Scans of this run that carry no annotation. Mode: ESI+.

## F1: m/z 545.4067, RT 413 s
M/Z	Height
525.6230	53.8
520.9244	54.8
423.1589	55.9
349.1892	67.7
331.1056	66.7
330.1433	61.3
324.8342	54.8
240.9539	88.1
233.0159	58.1
218.9683	100.0
206.9727	78.5
202.9721	54.8
182.9449	54.8
181.9358	58.1
180.9444	55.9
164.9271	52.7
122.0561	55.9
76.0729	57.0

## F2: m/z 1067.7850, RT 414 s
M/Z	Height
556.3950	21.1
555.6411	16.5
555.3642	38.8
555.2507	26.2
554.3763	30.8
553.3656	100.0
552.4376	16.9
551.4128	37.1
543.3845	19.0
537.3932	54.4
489.3113	16.0
471.9237	19.8
469.3718	19.0
329.1893	17.7
314.1793	21.9
265.9469	17.3
111.1181	19.0
49.9073	18.1

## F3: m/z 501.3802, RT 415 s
M/Z	Height
501.3749	100.0
481.7766	5.6
478.8802	3.2
477.6701	5.3
455.7298	3.5
426.4354	4.7
409.6537	3.7
408.2410	3.7
401.7561	4.0
379.1483	3.5
377.6886	4.2
305.1780	3.1
256.2540	5.1
227.0835	4.9
192.1315	3.7
167.9312	4.4
130.0778	3.9
85.0389	5.8

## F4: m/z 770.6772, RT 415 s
M/Z	Height
553.3633	9.7
537.3994	12.2
534.1172	10.4
516.9119	13.6
515.4171	10.9
383.7313	13.4
330.2127	10.0
329.2108	15.8
287.0787	13.6
258.2652	14.7
257.2628	18.8
256.2623	22.9
168.0835	9.5
161.0299	9.3
145.0140	10.6
144.0152	18.6
143.0138	100.0
115.0217	10.0

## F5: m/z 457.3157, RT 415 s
M/Z	Height
419.2160	42.9
414.2752	80.4
413.2631	100.0
412.2723	80.4
403.1776	73.2
342.2075	62.5
305.1259	41.1
261.1327	62.5
247.8302	17.9
247.7330	21.4
217.0824	44.6
203.1750	87.5
187.0915	42.9
150.1324	64.3
137.0143	73.2
108.0574	46.4
92.9493	30.4
83.9996	67.9

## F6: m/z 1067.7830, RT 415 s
M/Z	Height
556.2791	24.0
555.3633	34.9
555.2780	29.2
554.3660	23.4
553.9440	21.9
553.3647	100.0
552.8765	26.0
552.3805	22.9
551.4226	33.9
550.8612	23.4
537.3980	73.4
505.3163	22.9
327.1125	20.8
324.1136	23.4
286.9641	24.5
282.9156	20.8
256.2667	28.1
143.0168	20.8

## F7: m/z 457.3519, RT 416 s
M/Z	Height
457.3474	100.0
441.4528	7.2
427.0815	6.9
384.3442	7.4
337.1567	5.8
291.2284	6.9
273.9623	6.0
263.1180	5.6
261.1362	6.9
260.7697	7.2
256.0887	7.9
254.8099	6.5
236.1984	9.9
201.7874	11.6
184.0793	9.0
121.1191	9.2
113.9708	8.5
109.1049	9.3

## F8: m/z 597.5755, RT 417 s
M/Z	Height
597.5678	100.0
594.3862	19.2
540.5263	16.1
538.3305	15.8
537.3842	18.8
470.2439	15.8
463.1150	15.4
403.1835	16.4
394.4180	17.1
346.3515	18.2
236.9913	17.5
234.9956	15.8
216.9910	15.8
213.9999	18.2
198.9785	15.8
182.1509	18.2
170.1154	17.8
107.0852	17.8

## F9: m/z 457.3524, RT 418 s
M/Z	Height
457.3509	100.0
455.2802	3.3
444.7418	3.7
440.8718	2.9
408.9738	3.3
396.4010	3.1
353.2007	3.9
339.1112	2.6
306.0728	4.0
261.1234	3.6
260.7729	2.6
242.9574	5.2
220.1344	3.5
216.9801	4.3
212.1464	3.3
195.1201	3.6
161.0953	4.0
139.8880	4.4

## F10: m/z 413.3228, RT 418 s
M/Z	Height
413.3202	100.0
411.1866	7.6
408.8048	19.8
408.3260	10.6
406.9477	9.9
383.2915	9.9
355.2235	9.1
268.1037	19.8
252.2777	12.9
238.8364	13.7
231.0844	6.8
199.0964	12.5
175.0757	14.1
172.1150	10.6
170.0064	11.8
135.0784	19.8
123.1162	11.8
45.9050	19.4

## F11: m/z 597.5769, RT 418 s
M/Z	Height
597.5707	100.0
595.3780	10.4
537.4028	12.4
438.5054	10.6
429.4253	10.1
388.2366	12.9
365.2416	11.1
342.2559	12.4
267.7779	12.4
234.9978	24.0
190.9226	11.3
144.9647	11.3
135.1200	9.9
123.1162	21.4
121.0994	10.6
117.0921	11.5
114.9440	9.9
109.1019	11.7

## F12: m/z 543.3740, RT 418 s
M/Z	Height
540.4013	73.3
494.2909	60.0
409.7712	56.7
407.1445	60.0
340.9683	53.3
329.1105	87.8
322.9506	63.3
291.0587	75.5
250.1420	48.9
216.9713	53.3
207.1150	61.1
202.9686	51.1
190.9448	56.7
170.9732	53.3
164.9312	100.0
146.0130	48.9
141.9341	63.3
124.9894	55.6

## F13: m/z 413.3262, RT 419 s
M/Z	Height
411.3356	59.4
406.4256	62.7
390.9234	66.1
367.2067	67.8
364.9370	54.2
357.3120	67.8
353.3875	76.3
340.8872	100.0
287.0958	69.5
258.7742	67.8
240.1329	64.4
219.2021	45.8
217.0943	76.3
214.1454	74.6
189.1636	62.7
167.0195	78.0
114.0472	72.9
113.0589	76.3

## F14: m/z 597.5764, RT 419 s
M/Z	Height
597.5746	100.0
538.5225	9.8
538.4025	8.3
537.3516	5.4
468.3378	6.6
467.2702	6.7
442.4420	9.1
399.4300	5.7
234.9843	6.2
216.9888	5.8
162.9674	5.4
145.1220	5.7
144.9614	5.3
137.1332	5.4
126.1267	5.2
107.9664	6.1
96.0898	6.7
95.0877	5.7

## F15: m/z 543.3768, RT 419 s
M/Z	Height
540.4040	79.6
540.3946	98.0
467.2745	55.3
437.1391	49.5
352.6769	51.5
331.0773	54.3
329.1050	100.0
275.0556	57.3
230.9965	67.0
220.0073	51.5
218.9946	60.2
180.9472	66.0
179.0321	48.5
166.9295	52.4
146.9379	52.4
144.9614	48.5
102.9146	47.6
62.0233	51.5

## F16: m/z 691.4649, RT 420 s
M/Z	Height
691.4562	100.0
689.5298	16.7
653.3292	12.4
572.3312	14.2
562.3519	16.7
537.3935	16.0
450.7893	12.4
442.0508	20.2
387.1860	12.8
352.8900	13.1
347.1555	18.1
337.8915	13.5
308.9135	16.0
233.0733	13.1
231.8927	15.2
216.9865	14.5
173.0824	14.2
164.1307	18.4

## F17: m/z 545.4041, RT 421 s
M/Z	Height
545.4006	100.0
511.3342	11.9
464.7738	11.0
312.2140	12.3
263.1335	10.8
263.0403	12.7
261.0377	10.8
259.0047	11.2
234.9563	13.2
220.9885	17.7
214.9354	10.4
208.9762	10.8
181.9440	10.2
133.0686	9.9
121.0577	10.6
111.1140	10.2
105.0680	11.9
66.0896	11.7

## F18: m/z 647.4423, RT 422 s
M/Z	Height
647.4377	100.0
645.5212	13.4
605.3930	12.6
603.3868	15.0
579.4286	13.8
562.3375	14.2
537.4059	20.1
465.2329	19.7
422.1840	15.4
403.1658	13.4
380.7973	14.2
297.8067	19.3
291.1093	17.7
235.0677	19.3
224.1120	17.3
221.0121	14.2
186.1182	20.9
130.1618	16.1

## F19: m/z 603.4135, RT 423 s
M/Z	Height
581.6389	34.0
563.4279	19.6
557.3908	19.1
538.3960	38.3
537.3812	100.0
532.0353	20.6
399.8115	20.6
386.1758	24.9
333.7477	23.5
289.0751	21.1
287.0752	27.8
232.9454	17.7
225.2187	19.1
216.9839	20.1
179.1811	17.7
170.1047	19.1
163.0257	22.5
143.0100	21.1

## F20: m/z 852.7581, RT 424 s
M/Z	Height
538.4062	24.6
537.3855	54.2
437.2052	24.6
405.1020	26.8
337.2466	24.6
337.1854	26.8
331.1131	27.4
330.2047	25.1
329.2138	26.2
289.0649	30.2
196.8054	26.2
184.8873	30.7
161.0195	57.5
158.1128	33.5
150.1372	26.8
143.0146	100.0
112.8641	25.7
111.1264	26.2

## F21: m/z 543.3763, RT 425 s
M/Z	Height
541.4097	41.5
540.4052	63.6
329.1075	62.7
260.0402	40.7
259.0392	42.4
247.0276	61.9
240.9632	66.9
236.9448	45.8
234.9622	71.2
230.9916	61.0
218.9904	44.1
213.9443	41.5
180.9448	77.1
170.9442	39.8
164.9334	39.8
162.9355	100.0
134.9948	42.4
121.1036	41.5

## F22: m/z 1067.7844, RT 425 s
M/Z	Height
555.2609	41.3
554.3707	36.5
554.2579	70.4
553.3627	100.0
553.2495	81.0
551.3867	20.6
539.3903	32.3
537.4027	40.2
519.3310	24.3
376.2239	22.2
313.1887	20.6
311.9184	23.3
296.2111	20.1
217.1029	23.8
144.0210	23.3
143.0100	20.1
132.0304	20.6
87.9823	26.5

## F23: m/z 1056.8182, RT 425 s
M/Z	Height
544.8643	1.4
544.3693	1.0
543.3752	1.7
542.3849	1.1
541.3986	2.1
540.3934	13.2
539.3931	54.4
539.2900	1.1
538.5791	1.1
538.3964	98.4
537.3923	100.0
531.7966	1.2
331.0986	1.3

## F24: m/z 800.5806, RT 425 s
M/Z	Height
752.3493	39.1
751.4183	51.0
750.3353	39.7
749.3576	71.5
679.3181	35.8
572.3163	55.6
543.8719	50.3
543.3603	62.9
537.3978	100.0
509.1589	44.4
403.1135	44.4
375.6875	37.7
370.2064	37.7
329.1117	45.0
261.0361	35.8
205.0117	35.1
180.9438	37.1
153.1002	35.1

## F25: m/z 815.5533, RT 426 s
M/Z	Height
811.4807	18.0
735.4473	17.6
697.9808	15.2
649.3411	15.2
542.3640	16.4
539.3917	15.6
538.4636	17.6
538.3888	37.2
537.6002	19.2
537.3953	100.0
520.3339	15.2
510.5464	16.4
414.3318	19.2
305.1814	22.4
301.1338	18.4
226.9515	16.4
184.8765	18.0
163.1045	22.0

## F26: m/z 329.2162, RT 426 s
M/Z	Height
252.9736	39.3
245.0279	35.7
230.9929	50.7
220.9697	45.7
216.9812	52.9
188.9859	36.4
185.1178	34.3
184.9445	34.3
180.9448	53.6
176.9637	35.0
176.0091	42.8
172.9594	47.9
164.9309	100.0
162.9376	61.4
148.1080	34.3
138.9315	34.3
136.9356	40.0
116.9844	37.1

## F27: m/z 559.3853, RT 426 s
M/Z	Height
559.3776	100.0
557.4402	13.3
556.8529	10.5
556.5398	20.2
551.9603	17.5
538.5384	12.3
516.3426	11.4
422.3112	10.5
373.1155	13.5
331.9182	11.7
309.2881	11.4
304.0251	11.1
298.0922	15.7
288.9369	10.2
272.1501	11.4
247.9809	13.5
135.1200	16.9
111.1161	12.3

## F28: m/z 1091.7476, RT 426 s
M/Z	Height
581.3407	5.7
580.3391	17.5
579.3281	72.3
578.3374	42.2
577.3312	100.0
510.1651	5.1
506.5526	5.1
496.5901	5.1
436.1744	5.8
411.1474	15.3
410.1412	6.0
409.2354	7.5
409.1992	6.2
409.1453	33.0
242.9551	28.1
240.9566	17.9
224.9533	5.7
144.0117	5.4

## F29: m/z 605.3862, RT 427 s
M/Z	Height
603.4001	97.1
603.3434	27.3
602.4382	29.5
554.3758	43.9
538.4016	74.1
537.3870	100.0
535.6693	30.9
509.4416	28.8
365.1540	26.6
354.2413	29.5
307.2856	29.5
261.0204	26.6
255.2072	36.7
236.9882	27.3
221.0066	28.1
203.0986	32.4
185.0663	38.1
165.0884	40.3

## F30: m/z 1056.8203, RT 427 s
M/Z	Height
544.3729	1.8
543.3745	2.4
541.3962	4.1
540.3984	17.4
539.3963	51.5
539.3237	1.2
538.3970	95.2
538.2927	1.7
537.3937	100.0
369.2103	2.0

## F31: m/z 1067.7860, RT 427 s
M/Z	Height
949.8178	30.7
612.0574	30.7
556.5430	63.5
555.3695	38.7
554.3688	56.2
553.4362	46.7
553.3687	100.0
553.2581	44.5
551.4038	92.7
550.3996	34.3
549.3681	39.4
543.3666	31.4
539.3932	32.8
538.4165	58.4
537.3923	86.9
528.1640	38.0
485.7479	33.6
313.3090	37.2

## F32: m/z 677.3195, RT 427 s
M/Z	Height
675.4803	100.0
621.4141	48.8
590.8831	70.8
579.3621	48.8
539.3978	68.3
538.3928	65.9
537.3954	95.1
479.9224	48.8
421.1565	46.3
262.0537	58.5
252.9831	64.6
244.9500	48.8
222.9904	43.9
217.9869	45.1
216.9772	45.1
210.9681	59.8
164.9554	75.6
115.0763	53.7

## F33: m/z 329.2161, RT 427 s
M/Z	Height
231.0049	53.3
222.9961	51.5
216.9854	58.7
202.1098	31.7
182.9391	49.1
181.0993	34.7
180.9440	70.7
171.0485	31.7
166.9269	43.7
162.9327	49.1
144.9343	51.5
136.9361	52.7
134.9399	48.5
118.9265	38.9
117.9269	36.5
116.9279	62.3
108.9261	53.3
102.9166	100.0

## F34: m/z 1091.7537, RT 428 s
M/Z	Height
621.3690	5.8
581.3227	5.8
580.3384	12.4
579.3257	46.6
578.3362	40.4
577.3331	100.0
538.3994	6.8
537.4013	6.2
507.8207	8.2
412.1518	6.8
411.1450	15.5
409.1479	41.4
333.3300	6.0
329.2220	5.2
315.8186	5.6
242.9562	22.1
240.9590	23.5
168.9439	5.8

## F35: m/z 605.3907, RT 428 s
M/Z	Height
603.4206	99.4
603.2745	35.7
563.4380	26.1
540.4380	24.2
539.3666	25.5
538.3792	100.0
537.3922	61.8
531.3153	24.8
513.2804	25.5
508.9337	26.1
436.2032	32.5
431.0515	31.2
352.2509	22.3
317.7528	28.0
250.9609	26.1
222.9902	23.6
170.9548	30.6
146.9427	22.9

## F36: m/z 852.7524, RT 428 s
M/Z	Height
619.0889	28.9
543.3523	24.9
537.3943	46.7
511.4557	21.3
385.7304	22.8
339.3381	26.9
329.2078	28.4
309.2039	26.4
269.8564	22.8
251.0587	22.8
175.1334	31.0
145.0141	25.9
144.0259	24.4
143.0174	100.0
139.1098	23.9
133.0296	26.4
126.0887	22.8
115.0271	23.4

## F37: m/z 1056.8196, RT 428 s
M/Z	Height
544.3680	2.0
543.8672	2.2
543.4836	1.0
543.3696	1.5
541.3943	1.7
540.4762	1.0
540.3970	16.4
539.3942	51.1
538.3967	100.0
537.3929	97.8
501.7124	1.0
393.9080	1.1
369.2089	1.6
143.0159	1.1

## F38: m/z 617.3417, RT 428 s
M/Z	Height
579.3338	51.0
578.3471	38.3
578.3157	53.6
577.3285	54.6
411.1555	33.7
409.1384	70.9
385.1755	40.8
331.1134	25.0
242.9581	64.3
240.9911	56.1
240.9609	100.0
210.9651	47.5
204.9649	26.0
190.9306	25.5
182.9549	25.0
181.0539	27.1
168.9368	54.6
162.9327	38.3

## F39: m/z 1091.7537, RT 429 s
M/Z	Height
618.3904	5.7
581.3198	7.5
580.3334	13.0
579.3260	65.9
578.3386	44.1
577.3303	100.0
537.3882	5.8
527.2580	5.0
413.1357	5.3
411.1446	26.6
410.1471	9.8
409.1432	29.8
343.6708	5.2
330.2193	5.3
242.9556	9.2
240.9560	33.7
240.9292	4.9
54.0303	5.8

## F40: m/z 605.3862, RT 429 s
M/Z	Height
603.3903	100.0
540.3959	18.6
538.3914	38.3
537.3856	89.4
525.7190	15.4
514.3810	17.0
454.3033	17.6
427.2085	17.0
352.2844	22.9
317.8094	19.2
259.0270	18.6
257.0225	24.5
210.9939	17.6
184.8874	20.7
169.1975	30.9
163.1096	21.3
135.1082	23.4
128.9521	23.9

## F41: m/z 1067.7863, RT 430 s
M/Z	Height
555.3598	20.5
554.2505	17.0
553.3729	100.0
553.2565	23.2
552.4076	21.0
551.8708	17.9
551.4037	28.6
540.3729	16.5
539.3925	19.2
538.4055	42.0
537.3958	40.6
530.2328	17.4
522.3928	17.0
461.2831	20.1
418.7719	20.1
390.1679	17.9
374.8741	17.0
369.1924	18.8

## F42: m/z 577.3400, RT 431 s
M/Z	Height
539.8370	42.7
413.1547	37.6
411.1496	59.0
409.1440	27.3
378.7420	29.1
371.1650	30.8
271.0644	37.6
240.9574	100.0
234.9978	30.8
224.9414	42.7
222.9486	27.3
209.0615	34.2
193.1152	34.2
186.9464	47.9
170.9289	29.1
168.9363	30.8
140.9493	47.9
115.0229	30.8

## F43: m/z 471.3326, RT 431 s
M/Z	Height
471.3269	100.0
469.3053	31.3
433.1950	21.0
409.7590	19.5
403.1342	19.0
400.2103	20.0
350.1624	24.6
326.0339	20.5
318.1683	15.9
276.1310	15.9
208.1617	26.7
198.1343	21.0
197.9494	15.4
197.1242	15.9
191.0051	19.0
183.0277	22.6
177.1146	20.5
145.9793	20.5

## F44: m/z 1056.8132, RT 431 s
M/Z	Height
543.8758	1.4
543.3701	2.2
542.4602	1.0
542.3987	2.3
541.4001	3.7
540.3939	14.4
539.5570	1.3
539.3942	51.2
539.0182	1.0
538.6148	1.0
538.3970	100.0
538.1871	1.3
537.3923	90.1
535.0107	1.2
513.8716	1.0
371.1951	1.0
369.2052	1.3

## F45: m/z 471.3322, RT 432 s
M/Z	Height
463.5001	82.0
456.3165	68.0
439.2930	100.0
415.4266	76.0
410.2946	52.0
370.0343	58.0
348.3691	88.0
339.0704	72.0
316.7069	98.0
314.1194	52.0
312.2913	54.0
283.0396	66.0
264.1616	86.0
203.1183	80.0
184.1196	90.1
160.1088	100.0
121.1036	66.0
87.0272	54.0

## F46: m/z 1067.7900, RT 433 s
M/Z	Height
809.4697	34.0
554.5340	40.7
554.3754	71.3
554.2526	30.0
553.3674	50.7
553.2407	73.3
552.4113	48.0
551.4022	42.7
539.3852	36.7
538.3838	37.3
537.3931	100.0
459.6985	48.0
401.9438	33.3
351.1646	29.3
343.9845	30.7
275.2781	29.3
175.1518	28.0
143.0144	33.3

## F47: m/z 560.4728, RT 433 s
M/Z	Height
539.5359	51.9
518.3113	63.4
512.5319	67.3
473.3344	57.7
459.2719	98.1
409.2833	67.3
392.8775	51.9
389.2564	86.5
377.1396	76.9
376.2782	67.3
361.7235	67.3
284.1490	69.2
284.0987	100.0
282.0626	78.8
273.1489	90.3
228.1105	63.4
184.2111	71.1
136.9374	65.4

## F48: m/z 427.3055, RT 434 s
M/Z	Height
425.2891	69.4
368.2671	79.6
368.2213	61.2
365.2521	44.9
365.1760	38.8
326.1877	61.2
315.1146	77.5
308.2347	71.4
302.1499	81.6
301.9596	67.3
300.7814	100.0
288.2937	42.8
257.2647	69.4
216.9737	77.5
213.0164	51.0
170.0917	81.6
150.0542	97.9
95.0778	69.4

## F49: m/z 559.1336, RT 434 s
M/Z	Height
559.1331	100.0
557.2838	58.2
556.8563	62.7
556.5460	59.7
555.5280	73.1
498.0981	68.7
455.4787	76.1
335.1161	58.2
310.3068	56.7
297.2845	56.7
285.0620	59.7
268.0216	82.1
245.1301	70.2
212.0328	59.7
208.0292	65.7
207.0171	59.7
144.0830	70.2
91.1010	76.1

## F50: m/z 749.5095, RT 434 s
M/Z	Height
711.3759	90.2
709.3822	100.0
703.4967	35.0
693.3515	31.7
592.3146	33.3
548.5135	30.1
540.4140	32.5
537.3890	39.8
534.9634	48.0
406.4931	30.9
375.1628	32.5
310.7768	35.0
306.2322	38.2
238.1350	36.6
191.1339	30.1
170.0501	29.3
141.0885	31.7
109.0776	45.5

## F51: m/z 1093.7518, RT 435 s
M/Z	Height
581.3237	12.2
580.3297	16.3
579.3327	53.7
578.3344	33.7
578.0569	4.7
577.3315	100.0
537.4175	4.4
537.3826	5.1
412.1374	5.0
411.1415	10.4
410.1526	5.5
409.1435	28.3
242.9537	12.6
241.9558	7.1
241.7484	4.8
240.9588	13.5
188.9445	5.1
123.0056	4.4

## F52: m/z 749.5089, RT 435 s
M/Z	Height
749.5026	100.0
711.3706	37.0
710.3704	38.3
709.3703	56.2
694.3843	41.4
693.3489	56.2
679.3345	25.3
670.3690	30.9
579.3466	31.5
549.1992	27.8
539.3829	29.6
537.3915	34.0
506.9773	38.9
399.1034	29.0
251.0742	28.4
236.1612	29.0
216.9797	29.0
117.1004	27.1

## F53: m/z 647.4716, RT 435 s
M/Z	Height
647.4691	100.0
585.3601	15.5
562.3937	12.7
561.3967	11.1
547.7681	14.2
539.3876	10.1
538.4061	10.1
537.4120	37.0
537.3793	18.7
469.2509	13.6
453.7051	10.8
429.2470	12.0
403.1894	10.8
347.1572	13.0
332.0989	12.0
246.9785	11.7
243.0841	11.4
159.0151	9.5

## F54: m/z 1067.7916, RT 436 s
M/Z	Height
557.2606	26.2
556.3495	20.9
555.3580	45.6
554.3693	42.2
553.3671	61.2
553.2508	38.8
553.0494	20.4
551.4034	33.0
539.3815	20.4
538.4016	47.1
537.3892	100.0
496.3497	22.3
427.3481	21.4
407.2079	20.9
405.0499	22.8
347.0291	23.8
143.0147	19.9
115.0227	23.3

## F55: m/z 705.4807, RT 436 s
M/Z	Height
705.4745	100.0
703.4656	11.2
702.9618	9.9
701.8206	8.3
684.8615	7.0
670.4166	7.6
617.4166	11.0
573.3558	9.2
537.3940	21.5
417.2384	7.4
416.2307	7.6
408.2455	11.4
388.1699	8.5
299.0758	7.4
270.0332	11.7
260.9208	8.3
228.9622	9.6
208.9752	11.0

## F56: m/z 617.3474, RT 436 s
M/Z	Height
578.3384	40.2
577.3304	79.5
545.3588	20.1
434.3930	23.1
411.1547	32.9
410.1425	25.2
409.1434	100.0
404.6902	22.6
396.7457	20.9
333.1232	23.9
331.1266	22.6
242.9549	40.2
240.9582	66.7
232.9883	29.1
222.9528	47.9
168.9398	42.3
162.9379	22.6
161.1736	20.1

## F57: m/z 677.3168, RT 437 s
M/Z	Height
675.5024	34.8
641.4189	40.0
599.3704	36.5
575.3878	34.8
539.4008	33.9
538.4598	38.3
538.4000	80.9
537.3910	100.0
523.4540	36.5
466.1311	39.1
421.1627	35.6
326.7387	46.1
277.0513	34.8
236.9484	37.4
236.0241	42.6
222.9666	36.5
157.1310	38.3
101.0995	42.6

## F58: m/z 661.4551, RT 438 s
M/Z	Height
661.4506	100.0
658.3964	12.3
578.4044	14.0
551.3289	22.6
538.3859	12.0
488.3219	11.6
466.2429	13.3
440.1992	11.6
429.2892	16.6
387.2489	15.0
347.2077	15.9
334.1412	15.9
279.9510	11.0
237.9544	13.0
230.9966	16.6
204.9779	11.0
175.0914	19.3
128.9839	14.0

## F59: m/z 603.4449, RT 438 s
M/Z	Height
603.4451	100.0
570.3763	21.2
538.3968	66.5
537.3969	82.7
532.4955	21.2
520.2985	25.1
517.3953	26.2
486.3228	27.9
418.4305	25.1
301.0721	24.0
230.9936	37.4
225.1355	22.4
202.0222	20.7
181.1075	24.0
162.9330	31.8
147.0394	25.1
129.0540	20.7
111.0385	29.1

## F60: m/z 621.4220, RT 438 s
M/Z	Height
619.4152	15.1
579.3435	34.6
578.3305	30.2
577.3359	38.2
537.3896	16.0
533.6306	19.8
411.1480	23.1
410.1417	24.9
409.1471	27.8
381.7383	16.0
277.1242	14.8
244.9447	14.5
242.9548	81.3
241.9687	15.1
240.9584	100.0
222.9458	15.1
184.9526	15.4
176.9822	19.8

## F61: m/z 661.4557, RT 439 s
M/Z	Height
661.4465	100.0
659.1926	14.0
615.4548	12.3
612.4754	12.3
583.1332	13.0
563.3717	13.6
561.3469	13.6
495.2567	21.4
482.9221	17.9
440.2050	13.0
439.2084	14.6
383.1531	14.3
329.1016	15.9
299.2373	13.6
265.9633	13.0
166.1255	14.0
143.0244	14.0
103.0358	16.2

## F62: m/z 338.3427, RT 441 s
M/Z	Height
331.2199	49.5
322.2066	41.4
305.1329	36.4
295.1952	49.5
281.3076	41.4
261.2453	34.4
259.1007	34.4
242.7337	32.3
184.8929	33.3
175.1228	43.4
161.1051	37.4
156.1618	38.4
149.1318	100.0
121.0927	38.4
121.0731	61.6
107.0872	36.4
95.0857	51.5
93.0741	59.6

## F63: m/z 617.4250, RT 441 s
M/Z	Height
617.4220	96.9
615.3997	15.1
578.3433	23.7
577.3309	35.1
571.4204	20.9
570.8462	16.9
409.1482	55.7
304.8270	16.3
242.9519	69.5
240.9579	100.0
223.1328	14.8
216.9788	18.5
190.8178	15.7
170.9341	28.6
168.9404	32.0
167.9442	16.0
157.0835	14.8
132.0488	15.1

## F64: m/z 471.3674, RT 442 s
M/Z	Height
471.3625	100.0
440.3195	13.4
425.3222	13.6
383.2869	12.0
363.1897	9.5
351.1271	10.0
257.7216	10.6
240.1481	13.1
210.9938	16.4
198.0947	11.7
197.1267	13.1
195.9352	9.7
166.8908	9.7
155.0371	10.9
136.1234	13.9
133.0823	12.8
121.0970	11.1
104.0504	11.7

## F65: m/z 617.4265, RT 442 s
M/Z	Height
615.3755	12.4
579.3329	20.3
578.3417	23.3
577.3301	47.3
537.3896	15.0
410.1519	17.0
409.1357	23.3
329.1025	19.0
287.0584	11.3
242.9554	49.2
240.9607	100.0
240.8457	10.7
240.7716	11.3
222.9506	16.8
186.9515	25.5
174.0681	10.7
168.9340	15.0
59.9452	10.5

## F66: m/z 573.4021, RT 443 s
M/Z	Height
573.3960	100.0
570.3895	8.3
536.6685	8.7
531.4846	9.5
496.2922	10.2
409.1784	8.5
409.1469	8.0
381.1700	11.6
375.2170	10.4
358.2754	12.3
309.1196	9.0
286.8527	12.3
249.1761	8.7
240.9606	24.1
238.8944	10.2
229.1426	10.2
168.9541	10.6
123.1182	10.2

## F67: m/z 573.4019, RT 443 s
M/Z	Height
571.4827	54.5
571.4495	55.7
570.8549	44.3
570.3699	48.9
547.3299	46.6
537.6412	62.5
415.4057	43.2
409.1524	46.6
397.1769	44.3
391.6903	50.0
373.2222	46.6
321.2886	52.3
250.1791	64.8
240.9547	100.0
185.1118	56.8
184.1140	51.1
152.9671	54.5
128.9519	50.0

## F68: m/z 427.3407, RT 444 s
M/Z	Height
425.2725	78.2
422.7601	63.6
384.3861	65.5
381.1735	72.7
335.7430	78.2
275.2017	63.6
275.1786	58.2
259.0939	74.5
256.1326	63.6
252.1411	67.3
244.0965	72.7
216.1360	67.3
214.1537	100.0
213.1442	69.1
196.1189	78.2
175.0014	90.9
166.0457	72.7
161.1125	80.0

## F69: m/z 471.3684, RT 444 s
M/Z	Height
469.3625	53.3
410.2939	63.3
357.2548	63.3
353.2520	63.3
335.7430	60.0
306.1450	60.0
265.1714	100.0
259.0555	81.7
251.1023	75.0
217.0088	63.3
210.0608	71.7
202.8996	58.3
194.0728	80.0
176.1328	61.6
167.9542	51.6
154.1040	68.3
146.0968	98.3
119.0859	91.7

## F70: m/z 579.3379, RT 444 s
M/Z	Height
544.8322	22.8
540.4138	23.9
411.1477	37.0
410.1435	32.6
409.1447	35.9
329.2755	23.4
301.1472	29.3
257.2359	23.4
242.9551	58.7
241.9576	28.3
240.9583	100.0
206.9712	22.3
188.9470	25.5
186.9462	32.6
170.9259	28.3
168.9367	28.3
110.9229	24.5
65.0452	25.0

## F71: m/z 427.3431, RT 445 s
M/Z	Height
427.3369	100.0
425.2797	16.6
398.1264	13.5
370.1686	16.2
354.1738	14.0
351.3290	16.6
317.2139	17.9
273.1327	14.0
265.2142	16.2
254.9655	13.5
241.0716	16.2
234.1898	20.5
213.1447	12.7
212.1376	17.0
211.0374	16.2
175.1493	19.7
175.0993	19.2
167.0839	21.4

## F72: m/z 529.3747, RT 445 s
M/Z	Height
529.3709	100.0
526.8199	8.6
483.3774	7.2
483.3380	8.7
368.2526	7.4
330.2160	7.8
329.2185	10.7
287.2848	8.0
240.1762	8.3
187.1380	8.1
182.0972	8.9
161.0273	8.7
143.0145	27.8
142.9911	8.0
140.1352	11.1
115.0261	9.5
105.0037	9.1
94.9926	9.5

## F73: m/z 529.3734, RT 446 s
M/Z	Height
529.3712	100.0
465.4697	13.8
321.0934	14.1
285.1501	12.1
277.1772	18.5
229.2003	14.5
213.1071	13.5
187.9012	20.9
161.0246	12.8
152.1023	12.8
144.0213	16.5
143.0147	71.7
140.1424	12.5
120.0765	12.8
119.0167	13.5
115.0225	15.1
104.9981	16.8
89.0029	15.1

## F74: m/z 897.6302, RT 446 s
M/Z	Height
895.5840	17.8
875.9379	12.6
809.1650	9.9
705.3844	10.1
616.3687	10.6
612.8850	10.6
570.3526	9.9
539.3961	46.6
538.3920	53.4
537.3934	100.0
498.3126	10.8
394.2363	11.5
384.2155	15.1
383.2208	53.6
315.9640	10.1
298.2779	10.4
159.0756	13.3
149.1272	9.9

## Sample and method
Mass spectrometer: maXis
Study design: A library of known pharmacologically active compounds was pooled by plate row and analysed by LC-MS/MS to build reference spectra for a spectral library. Each run holds a pool of compounds from one library stock plate, with no biological comparison.
Run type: standard
Dose: 10 µM
Extract: methanol
Title: NIH Pharmacologically Active Library
